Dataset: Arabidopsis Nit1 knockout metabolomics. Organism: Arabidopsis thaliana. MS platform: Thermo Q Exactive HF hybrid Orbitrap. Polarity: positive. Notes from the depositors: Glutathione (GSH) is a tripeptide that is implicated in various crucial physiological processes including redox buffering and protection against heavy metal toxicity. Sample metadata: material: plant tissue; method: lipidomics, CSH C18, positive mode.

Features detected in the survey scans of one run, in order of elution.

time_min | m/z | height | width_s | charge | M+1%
9.26 | 282.8335 | 9.9e5 | 3 | 2 | 19
9.26 | 1198.3952 | 8.8e5 | 3 | 1 | 78
9.28 | 279.1528 | 6.7e5 | 4 | - | -
9.28 | 492.4055 | 5.2e5 | 3 | - | -
9.29 | 273.2578 | 5.5e5 | 3 | - | -
9.29 | 191.6648 | 3.7e6 | 4 | 2 | 18
9.29 | 191.9099 | 3.4e6 | 4 | - | -
9.29 | 787.5809 | 3.1e6 | 6 | 1 | 65
9.29 | 191.9155 | 2.1e6 | 4 | - | -
9.29 | 151.0756 | 1.9e6 | 3 | - | -
9.29 | 829.5664 | 1.3e6 | 4 | 1 | 69
9.29 | 667.5473 | 9.4e5 | 2 | 1 | 31
9.29 | 599.4833 | 7.7e5 | 5 | - | -
9.29 | 489.3736 | 7.7e5 | 3 | - | -
9.29 | 531.4207 | 7.6e5 | 3 | - | -
9.29 | 793.2661 | 6.5e5 | 3 | - | -
9.29 | 766.2623 | 6.5e5 | 2 | - | -
9.29 | 741.3572 | 6.1e5 | 3 | - | -
9.29 | 557.4358 | 5.8e5 | 2 | - | -
9.29 | 191.1070 | 5.6e5 | 3 | - | -
9.29 | 205.1954 | 5.4e5 | 2 | - | -
9.30 | 767.7198 | 2.0e6 | 3 | - | -
9.30 | 794.6810 | 7.7e5 | 3 | - | -
9.30 | 216.0956 | 7.4e5 | 6 | - | -
9.30 | 421.3107 | 7.3e5 | 3 | - | -
9.30 | 353.2482 | 6.6e5 | 3 | - | -
9.30 | 341.3210 | 5.8e5 | 3 | - | -
9.30 | 679.6195 | 5.3e5 | 3 | - | -
9.31 | 163.1331 | 1.9e6 | 34 | - | -
9.31 | 160.0231 | 5.9e5 | 2 | - | -
9.33 | 247.1669 | 5.4e5 | 168 | - | -
9.33 | 706.6514 | 4.3e6 | 4 | 1 | 53
9.33 | 899.7118 | 3.8e6 | 5 | 1 | 64
9.33 | 873.6955 | 1.4e6 | 6 | 1 | 54
9.33 | 409.3834 | 1.1e6 | 3 | 1 | 32
9.33 | 543.4936 | 8.0e5 | 5 | 1 | 52
9.33 | 793.6624 | 7.3e5 | 5 | - | -
9.33 | 964.8394 | 6.6e5 | 3 | 1 | 63
9.33 | 995.8638 | 5.8e5 | 7 | - | -
9.33 | 680.6338 | 5.4e5 | 3 | - | -
9.33 | 795.6871 | 5.4e5 | 6 | - | -
9.33 | 915.6855 | 5.2e5 | 2 | - | -
9.34 | 131.1631 | 1.8e6 | 2 | - | -
9.34 | 881.7226 | 1.6e6 | 3 | 1 | 34
9.34 | 786.7497 | 1.2e6 | 3 | 1 | 65
9.36 | 880.7198 | 2.6e6 | 4 | - | -
9.36 | 863.6919 | 6.6e5 | 3 | - | -
9.36 | 711.6065 | 5.0e5 | 5 | 1 | 53
9.37 | 216.9231 | 7.8e5 | 58 | - | -
9.37 | 885.6751 | 7.5e5 | 4 | 1 | 69
9.41 | 994.8601 | 8.6e5 | 7 | - | -
9.41 | 999.8161 | 5.8e5 | 6 | 1 | 84
9.43 | 317.1154 | 5.4e5 | 10 | - | -
9.44 | 413.2669 | 3.0e6 | 11 | 1 | 29
9.44 | 191.0707 | 9.7e5 | 9 | - | -
9.44 | 644.5987 | 8.0e5 | 3 | 1 | 49
9.48 | 1190.3186 | 6.6e5 | 3 | 1 | 57
9.49 | 324.2174 | 1.6e6 | 33 | 1 | 26
9.49 | 858.7127 | 5.3e5 | 3 | 1 | 68
9.49 | 999.8161 | 5.0e5 | 7 | - | -
9.52 | 214.0743 | 6.1e5 | 8 | - | -
9.54 | 279.1527 | 1.0e6 | 6 | 1 | 11
9.54 | 1024.8713 | 7.2e5 | 3 | 1 | 67
9.54 | 994.8600 | 5.8e5 | 6 | - | -
9.55 | 687.6817 | 4.1e6 | 4 | 1 | 61
9.55 | 727.6741 | 4.0e6 | 3 | 1 | 58
9.55 | 209.0811 | 1.1e6 | 3 | - | -
9.55 | 387.3993 | 5.1e5 | 3 | 1 | 29
9.55 | 743.6485 | 5.0e5 | 3 | 1 | 54
9.56 | 704.7081 | 1.7e6 | 4 | 1 | 59
9.56 | 896.7891 | 1.4e6 | 3 | 1 | 70
9.56 | 1068.3505 | 2.5e6 | 3 | 1 | 99
9.56 | 981.8068 | 5.8e5 | 4 | 1 | 70
9.57 | 1016.8452 | 3.8e6 | 5 | 1 | 66
9.57 | 1021.8002 | 1.8e6 | 5 | 1 | 72
9.59 | 214.1021 | 1.4e6 | 23 | - | -
9.59 | 780.6666 | 7.0e5 | 4 | 1 | 65
9.59 | 749.6241 | 6.5e5 | 4 | 1 | 47
9.62 | 772.6982 | 1.3e6 | 4 | 1 | 54
9.62 | 477.4462 | 6.7e5 | 4 | 1 | 41
9.62 | 1023.8069 | 5.5e5 | 5 | - | -
9.62 | 777.6529 | 5.0e5 | 3 | 1 | 48
9.63 | 133.5902 | 1.4e6 | 4 | 3 | 31
9.63 | 133.7014 | 1.1e6 | 3 | 3 | 20
9.63 | 133.8123 | 8.3e5 | 3 | - | -
9.63 | 896.6755 | 5.6e5 | 4 | 1 | 63
9.66 | 812.6389 | 7.4e5 | 4 | 1 | 66
9.66 | 795.6122 | 5.7e5 | 4 | - | -
9.67 | 658.6145 | 7.2e5 | 3 | 1 | 50
9.68 | 163.1331 | 1.8e6 | 36 | - | -
9.68 | 214.0804 | 1.8e6 | 20 | - | -
9.68 | 160.0231 | 6.8e5 | 17 | - | -
9.70 | 875.7116 | 3.3e6 | 4 | 1 | 57
9.70 | 772.6980 | 1.2e6 | 5 | - | -
9.70 | 214.0744 | 6.5e5 | 53 | - | -
9.70 | 901.7272 | 2.9e6 | 7 | 1 | 70
9.73 | 994.8604 | 1.8e6 | 6 | 1 | 80
9.74 | 999.8161 | 1.4e6 | 6 | 1 | 69
9.75 | 731.6542 | 7.6e5 | 3 | 1 | 42
9.75 | 726.6988 | 7.1e5 | 3 | 1 | 47
9.75 | 704.6355 | 4.9e5 | 4 | - | -
9.79 | 214.1057 | 6.1e5 | 21 | - | -
9.80 | 214.1022 | 1.4e6 | 13 | - | -
9.81 | 683.6546 | 1.9e6 | 7 | 1 | 26
9.81 | 922.7881 | 8.0e5 | 6 | 1 | 54
9.81 | 708.6670 | 7.5e5 | 4 | - | -
9.81 | 709.6685 | 5.6e5 | 3 | - | -
9.83 | 682.6514 | 3.5e6 | 6 | - | -
9.83 | 857.7527 | 2.4e6 | 4 | 1 | 72
9.83 | 817.7600 | 1.9e6 | 4 | 1 | 63
9.83 | 279.1529 | 9.4e5 | 7 | - | -
9.83 | 966.8278 | 8.2e5 | 4 | 1 | 86
9.83 | 971.7834 | 4.9e5 | 3 | 1 | 72
9.84 | 673.5933 | 7.9e5 | 6 | 1 | 50
9.84 | 834.7869 | 6.6e5 | 4 | 1 | 76
9.87 | 687.6069 | 1.2e6 | 8 | 1 | 50
9.87 | 680.6226 | 5.5e5 | 10 | - | -
9.87 | 992.8815 | 5.4e5 | 6 | 1 | 65
9.89 | 160.0760 | 1.6e6 | 3 | 1 | 14
9.89 | 817.6855 | 1.1e6 | 4 | 1 | 68
9.89 | 812.7294 | 3.5e6 | 4 | 1 | 72
9.89 | 545.5091 | 1.8e6 | 4 | 1 | 53
9.91 | 424.7943 | 7.2e5 | 4 | 2 | 41
9.93 | 1143.3708 | 3.0e6 | 3 | 1 | 96
9.93 | 1142.3699 | 2.6e6 | 3 | - | -
9.93 | 203.1798 | 1.2e6 | 3 | 1 | 15
9.93 | 664.6041 | 1.2e6 | 3 | 1 | 36
9.93 | 297.2583 | 9.3e5 | 4 | - | -
9.93 | 369.3523 | 7.0e5 | 3 | 1 | 26
9.93 | 257.2268 | 6.0e5 | 4 | - | -
9.93 | 217.1953 | 5.0e5 | 3 | - | -
9.93 | 191.1797 | 7.7e5 | 3 | 1 | 23
9.94 | 725.5645 | 6.1e5 | 5 | 1 | 62
9.99 | 477.4465 | 1.1e6 | 4 | 1 | 40
9.99 | 672.6305 | 5.6e5 | 4 | 1 | 44
10.00 | 779.6687 | 6.3e5 | 4 | 1 | 41
10.01 | 214.1021 | 1.5e6 | 12 | - | -
10.02 | 545.5093 | 3.3e6 | 4 | 1 | 47
10.02 | 817.6852 | 8.5e5 | 4 | 1 | 59
10.04 | 317.1154 | 5.1e5 | 8 | - | -
10.05 | 877.7273 | 3.0e6 | 4 | - | -
10.07 | 878.7308 | 1.7e6 | 4 | 1 | 37
10.07 | 846.7562 | 1.1e6 | 3 | 1 | 60
10.08 | 898.7874 | 4.4e6 | 4 | 1 | 58
10.08 | 774.7137 | 1.8e6 | 4 | 1 | 55
10.08 | 903.7429 | 1.6e6 | 5 | 1 | 63
10.08 | 839.6694 | 1.5e6 | 3 | 1 | 68
10.08 | 1010.8916 | 7.4e5 | 4 | - | -
10.08 | 710.6822 | 5.0e5 | 3 | 1 | 65
10.10 | 132.1385 | 6.3e5 | 104 | - | -
10.11 | 687.6090 | 8.3e5 | 4 | 1 | 55
10.11 | 670.6507 | 6.2e5 | 4 | 1 | 44
10.11 | 339.3053 | 5.8e5 | 3 | - | -
10.11 | 219.2111 | 5.2e5 | 3 | - | -
10.11 | 327.3050 | 4.8e5 | 4 | 1 | 36
10.12 | 1014.8293 | 4.6e6 | 4 | 1 | 74
10.12 | 1019.7845 | 1.5e6 | 4 | - | -
10.12 | 203.1797 | 1.4e6 | 3 | 1 | 19
10.12 | 299.2738 | 1.3e6 | 3 | 1 | 17
10.12 | 191.0707 | 1.2e6 | 3 | - | -
10.12 | 747.6090 | 8.7e5 | 4 | - | -
10.12 | 217.1952 | 7.4e5 | 3 | - | -
10.12 | 205.1956 | 6.6e5 | 3 | - | -
10.12 | 271.2425 | 6.1e5 | 3 | - | -
10.12 | 191.1797 | 6.0e5 | 2 | - | -
10.12 | 1024.8980 | 5.8e5 | 4 | - | -
10.12 | 690.6202 | 5.6e5 | 3 | 1 | 47
10.12 | 245.2270 | 5.5e5 | 3 | - | -
10.12 | 163.1483 | 5.1e5 | 2 | - | -
10.12 | 739.5807 | 5.0e5 | 4 | 1 | 70
10.12 | 231.2110 | 4.8e5 | 3 | - | -
10.14 | 1022.8918 | 1.5e6 | 4 | 1 | 89
10.15 | 924.8033 | 2.3e6 | 4 | 1 | 57
10.15 | 160.0760 | 1.4e6 | 4 | - | -
10.15 | 929.7586 | 7.4e5 | 4 | - | -
10.15 | 1027.8463 | 7.4e5 | 5 | 1 | 91
10.16 | 141.0006 | 4.6e6 | 55 | - | -
10.18 | 681.6345 | 2.5e6 | 4 | 1 | 60
10.18 | 413.2668 | 2.2e6 | 8 | 1 | 25
10.18 | 1020.7878 | 9.3e5 | 4 | 1 | 34
10.20 | 150.0269 | 3.5e6 | 11 | - | -
10.21 | 754.7295 | 3.0e6 | 4 | 1 | 65
10.21 | 686.6460 | 3.0e6 | 4 | 1 | 44
10.21 | 759.6849 | 2.6e6 | 4 | 1 | 49
10.21 | 999.8563 | 6.0e5 | 3 | 1 | 60
10.23 | 425.8019 | 7.3e5 | 5 | 2 | 77
10.23 | 795.7364 | 6.1e5 | 3 | - | -
10.23 | 796.7398 | 5.2e5 | 2 | 1 | 30
10.26 | 999.8109 | 1.3e6 | 4 | 1 | 80
10.26 | 749.6238 | 7.1e5 | 5 | - | -
10.26 | 814.7450 | 6.4e5 | 4 | 1 | 63
10.28 | 994.8576 | 2.5e6 | 5 | 1 | 78
10.30 | 713.5643 | 1.4e6 | 5 | - | -
10.30 | 675.6088 | 1.0e6 | 6 | - | -
10.30 | 1072.9893 | 6.4e5 | 3 | 1 | 36
10.32 | 845.7165 | 2.1e6 | 5 | 1 | 65
10.32 | 173.1556 | 1.5e6 | 4 | 2 | 17
10.32 | 173.1604 | 9.2e5 | 4 | 2 | 19
10.32 | 161.1326 | 8.7e5 | 4 | - | -
10.32 | 299.2737 | 8.7e5 | 5 | 1 | 29
10.32 | 710.6823 | 8.3e5 | 7 | 1 | 62
10.32 | 173.4064 | 7.8e5 | 4 | - | -
10.32 | 327.3049 | 7.8e5 | 6 | 1 | 16
10.32 | 175.1485 | 7.4e5 | 4 | - | -
10.32 | 135.1170 | 6.8e5 | 3 | - | -
10.32 | 147.1171 | 6.4e5 | 5 | - | -
10.32 | 1071.9852 | 6.2e5 | 4 | - | -
10.32 | 1006.8075 | 5.8e5 | 4 | - | -
10.32 | 676.6125 | 5.4e5 | 6 | - | -
10.32 | 173.4112 | 5.1e5 | 4 | - | -
10.33 | 1000.8506 | 4.7e6 | 4 | 1 | 77
10.33 | 243.2111 | 7.6e5 | 4 | - | -
10.33 | 714.5675 | 6.3e5 | 5 | - | -
10.33 | 720.6664 | 5.0e5 | 5 | 1 | 59
10.34 | 1005.8048 | 9.0e5 | 4 | - | -
10.34 | 297.2583 | 8.7e5 | 3 | 1 | 26
10.34 | 257.2267 | 7.5e5 | 6 | 1 | 18
10.34 | 285.2580 | 6.8e5 | 6 | - | -
10.34 | 405.2805 | 5.6e5 | 3 | - | -
10.34 | 271.2424 | 5.6e5 | 4 | - | -
10.34 | 944.8289 | 5.3e5 | 3 | 1 | 86
10.35 | 808.5503 | 1.1e6 | 5 | 1 | 52
10.35 | 369.3523 | 8.3e5 | 4 | - | -
10.35 | 479.3934 | 8.2e5 | 9 | - | -
10.35 | 666.6194 | 7.0e5 | 3 | 1 | 50
10.35 | 205.1956 | 5.4e5 | 3 | - | -
10.35 | 964.8135 | 5.2e5 | 4 | 1 | 59
10.36 | 214.1008 | 1.3e6 | 3 | - | -
10.37 | 191.1796 | 8.8e5 | 4 | - | -
10.37 | 217.1953 | 7.8e5 | 5 | - | -
10.37 | 404.7785 | 6.3e5 | 5 | - | -
10.37 | 209.0811 | 1.7e6 | 4 | - | -
10.37 | 203.1797 | 1.5e6 | 4 | 1 | 18
10.37 | 191.0706 | 1.3e6 | 4 | 1 | 12
10.37 | 367.3363 | 5.4e5 | 5 | 1 | 32
10.39 | 150.0269 | 3.6e6 | 13 | - | -
10.40 | 853.7272 | 5.3e5 | 4 | 1 | 65
10.40 | 163.1331 | 1.8e6 | 28 | - | -
10.40 | 848.7716 | 1.6e6 | 4 | 1 | 60
10.40 | 750.7135 | 1.5e6 | 5 | 1 | 60
10.40 | 214.1017 | 1.5e6 | 5 | - | -
10.40 | 219.0479 | 8.2e5 | 101 | - | -
10.41 | 477.4463 | 1.8e6 | 4 | 1 | 37
10.44 | 755.6694 | 8.0e5 | 5 | 1 | 67
10.45 | 413.2669 | 2.7e6 | 7 | 1 | 23
10.45 | 874.7874 | 1.8e6 | 5 | 1 | 61
10.45 | 879.7434 | 1.1e6 | 3 | 1 | 55
10.45 | 836.7298 | 9.4e5 | 4 | 1 | 57
10.45 | 905.7587 | 8.2e5 | 6 | 1 | 57
10.45 | 992.8852 | 5.9e5 | 3 | 1 | 74
10.45 | 317.1153 | 5.2e5 | 6 | - | -
10.45 | 712.6981 | 5.0e5 | 4 | 1 | 55
10.48 | 920.8605 | 4.8e5 | 3 | 1 | 72
10.48 | 931.7740 | 9.5e5 | 5 | 1 | 54
10.49 | 901.8064 | 1.0e6 | 6 | 1 | 41
10.50 | 217.0889 | 1.2e6 | 198 | - | -
10.51 | 711.6067 | 4.8e6 | 4 | 1 | 61
10.51 | 926.8188 | 2.8e6 | 4 | 1 | 59
10.51 | 900.8033 | 1.9e6 | 7 | - | -
10.51 | 689.6250 | 9.1e5 | 3 | 1 | 57
10.51 | 327.3050 | 7.1e5 | 4 | 1 | 24
10.51 | 784.5499 | 5.4e5 | 4 | 1 | 53
10.52 | 299.2739 | 1.1e6 | 3 | 1 | 27
10.52 | 203.1797 | 8.7e5 | 3 | - | -
10.52 | 271.2425 | 6.4e5 | 3 | - | -
10.52 | 245.2270 | 5.1e5 | 3 | - | -
10.53 | 685.5908 | 3.5e6 | 4 | 1 | 56
10.53 | 217.1951 | 5.0e5 | 4 | - | -
10.53 | 279.2321 | 4.9e5 | 4 | - | -
10.53 | 694.6512 | 1.8e6 | 4 | 1 | 53
10.53 | 699.6067 | 1.0e6 | 5 | 1 | 50
10.53 | 160.0759 | 4.8e5 | 3 | - | -
10.60 | 880.7923 | 3.3e6 | 4 | 1 | 69
10.60 | 885.7479 | 7.4e5 | 4 | 1 | 72
10.60 | 698.6833 | 5.6e5 | 4 | 1 | 50
10.61 | 790.7454 | 1.5e6 | 4 | 1 | 65
10.62 | 216.9231 | 7.7e5 | 20 | - | -
10.62 | 795.7007 | 6.8e5 | 4 | - | -
10.63 | 816.7610 | 2.1e6 | 4 | 1 | 62
10.63 | 409.3836 | 1.5e6 | 4 | 1 | 30
10.63 | 821.7161 | 7.1e5 | 4 | 1 | 51
10.64 | 214.1057 | 6.0e5 | 13 | - | -
10.65 | 787.7166 | 1.4e6 | 3 | 1 | 43
10.66 | 1027.8469 | 1.8e6 | 4 | 1 | 70
10.66 | 782.7610 | 1.8e6 | 4 | 1 | 64
10.66 | 784.5500 | 1.2e6 | 6 | 1 | 48
10.66 | 749.6246 | 1.1e6 | 4 | 1 | 53
10.67 | 1022.8918 | 3.3e6 | 5 | 1 | 78
10.67 | 847.7319 | 3.0e6 | 4 | 1 | 62
10.67 | 392.7786 | 1.1e6 | 6 | - | -
10.67 | 410.7786 | 9.4e5 | 6 | 2 | 40
10.70 | 715.5802 | 8.0e5 | 5 | 1 | 51
10.70 | 395.3678 | 6.0e5 | 10 | - | -
10.70 | 161.1327 | 5.0e5 | 4 | - | -
10.70 | 1075.0047 | 8.4e5 | 4 | 1 | 46
10.70 | 173.6595 | 7.3e5 | 5 | - | -
10.70 | 1073.9994 | 7.3e5 | 5 | - | -
10.70 | 562.5358 | 7.3e5 | 8 | - | -
10.70 | 285.2581 | 7.2e5 | 5 | 1 | 16
10.70 | 243.2112 | 5.4e5 | 5 | - | -
10.73 | 299.2739 | 5.0e5 | 5 | 1 | 24
10.73 | 547.5158 | 7.3e5 | 8 | 1 | 11
10.75 | 327.3050 | 5.4e5 | 7 | - | -
10.75 | 747.6093 | 1.5e6 | 4 | 1 | 53
10.75 | 778.7447 | 1.4e6 | 3 | 1 | 65
10.75 | 795.7000 | 8.6e5 | 5 | 1 | 76
10.75 | 885.7475 | 7.9e5 | 2 | 1 | 55
10.75 | 824.7717 | 5.2e5 | 3 | 1 | 60
10.76 | 997.8000 | 2.0e6 | 8 | 1 | 76
10.77 | 214.0743 | 5.8e5 | 12 | - | -
10.78 | 856.7919 | 1.4e6 | 4 | 1 | 62
10.81 | 902.8184 | 1.6e6 | 4 | 1 | 59
10.81 | 409.3834 | 1.1e6 | 5 | 1 | 40
10.81 | 749.6965 | 8.1e5 | 3 | 1 | 71
10.81 | 907.7740 | 6.5e5 | 4 | 1 | 64
10.81 | 876.8029 | 6.2e5 | 6 | 1 | 72
10.81 | 167.0342 | 5.6e5 | 28 | - | -
10.82 | 831.7803 | 7.5e5 | 5 | 1 | 39
10.82 | 929.8377 | 7.2e5 | 5 | - | -
10.84 | 830.7766 | 1.4e6 | 5 | - | -
10.84 | 928.8343 | 1.0e6 | 9 | - | -
10.85 | 214.1057 | 6.6e5 | 14 | - | -
10.86 | 163.1331 | 2.0e6 | 57 | - | -
10.86 | 226.9517 | 8.9e5 | 77 | - | -
10.87 | 848.5815 | 6.8e5 | 4 | 1 | 62
10.87 | 954.8497 | 6.1e5 | 5 | 1 | 54
10.88 | 424.7943 | 2.0e6 | 5 | 2 | 62
10.88 | 317.1154 | 6.0e5 | 11 | 1 | 31
10.89 | 141.0006 | 4.1e6 | 6 | 1 | 7
10.89 | 236.0729 | 1.5e6 | 43 | - | -
10.90 | 302.1450 | 2.6e6 | 43 | - | -
10.90 | 411.7864 | 1.5e6 | 5 | 2 | 41
10.90 | 324.2174 | 1.3e6 | 34 | - | -
10.90 | 933.7903 | 7.2e5 | 3 | - | -
10.93 | 983.8208 | 1.2e6 | 3 | 1 | 69
10.93 | 701.6223 | 8.3e5 | 3 | 1 | 44
10.93 | 380.2800 | 8.2e5 | 118 | - | -
10.93 | 696.6670 | 6.1e5 | 3 | 1 | 53
10.93 | 279.1415 | 5.3e5 | 138 | - | -
10.93 | 978.8655 | 3.8e6 | 3 | 1 | 78
10.93 | 281.1654 | 1.3e6 | 142 | - | -
10.93 | 279.1455 | 5.6e5 | 47 | - | -
10.93 | 352.2490 | 5.2e5 | 56 | 1 | 30
10.96 | 868.8284 | 9.9e5 | 4 | - | -
10.96 | 939.9127 | 7.9e5 | 4 | 1 | 67
10.96 | 423.3994 | 5.6e5 | 4 | 1 | 37
10.96 | 890.7634 | 5.1e5 | 4 | - | -
10.96 | 613.5718 | 1.2e6 | 5 | 1 | 49
10.96 | 915.7856 | 5.7e5 | 4 | - | -
10.97 | 159.0306 | 9.4e5 | 74 | - | -
10.98 | 279.1529 | 1.0e6 | 3 | - | -
10.98 | 214.0743 | 6.0e5 | 28 | - | -
10.98 | 913.7789 | 2.1e6 | 5 | 1 | 69
10.98 | 403.7709 | 8.3e5 | 5 | 2 | 36
10.98 | 129.1025 | 5.8e5 | 52 | - | -
10.99 | 830.7765 | 8.5e5 | 4 | 1 | 65
10.99 | 806.5348 | 7.4e5 | 5 | 1 | 59
10.99 | 954.8500 | 5.3e5 | 4 | 1 | 62
11.01 | 214.1022 | 1.5e6 | 42 | - | -
11.04 | 562.5360 | 1.2e6 | 4 | 1 | 48
11.04 | 325.2897 | 6.1e5 | 3 | 1 | 14
11.05 | 844.7925 | 9.9e5 | 4 | 1 | 74
11.05 | 395.3680 | 9.0e5 | 3 | 1 | 30
11.05 | 327.3051 | 7.8e5 | 4 | 1 | 21
11.05 | 463.4304 | 7.5e5 | 4 | 1 | 40
11.05 | 810.7923 | 6.8e5 | 3 | 1 | 63
11.05 | 815.7480 | 5.8e5 | 4 | 1 | 53
11.05 | 870.8055 | 5.2e5 | 5 | - | -
11.05 | 839.7060 | 6.2e5 | 4 | 1 | 76
11.09 | 425.8021 | 2.8e6 | 5 | 2 | 45
11.09 | 780.7611 | 8.5e5 | 4 | 1 | 62
11.11 | 913.7791 | 1.9e6 | 3 | 1 | 73
11.11 | 850.5973 | 9.6e5 | 5 | 1 | 47
11.11 | 613.5719 | 7.0e5 | 3 | 1 | 54
11.13 | 216.0948 | 1.1e6 | 143 | - | -
11.15 | 1020.8763 | 4.4e6 | 10 | 1 | 77
11.15 | 397.3835 | 1.9e6 | 4 | 1 | 32
11.15 | 562.5358 | 8.8e5 | 4 | 1 | 47
11.16 | 681.6349 | 1.1e6 | 4 | 1 | 57
11.16 | 748.6122 | 7.8e5 | 6 | - | -
11.16 | 327.3051 | 5.5e5 | 4 | 1 | 29
11.16 | 953.8105 | 3.0e6 | 4 | 1 | 72
11.16 | 1027.8379 | 6.3e5 | 9 | 1 | 31
11.18 | 130.1615 | 6.7e5 | 20 | - | -
11.18 | 956.8665 | 1.0e6 | 3 | 1 | 72
11.21 | 413.2669 | 3.2e6 | 8 | 1 | 28
11.21 | 808.5504 | 2.6e6 | 3 | 1 | 51
11.21 | 1025.8315 | 2.2e6 | 7 | 1 | 66
11.21 | 404.7786 | 2.1e6 | 4 | 2 | 44
11.21 | 209.0812 | 1.8e6 | 8 | - | -
11.21 | 747.6092 | 1.3e6 | 6 | - | -
11.21 | 191.0707 | 1.3e6 | 7 | 1 | 17
11.21 | 1000.8501 | 1.3e6 | 3 | 1 | 76
11.21 | 930.8502 | 9.1e5 | 6 | 1 | 63
11.21 | 323.1971 | 5.9e5 | 12 | 1 | 14
11.21 | 904.8347 | 5.7e5 | 6 | 1 | 59
11.22 | 279.1777 | 5.0e5 | 80 | - | -
11.23 | 858.8078 | 2.2e6 | 5 | 1 | 59
11.25 | 884.8235 | 8.4e5 | 5 | 1 | 72
11.25 | 863.7636 | 5.7e5 | 4 | 1 | 69
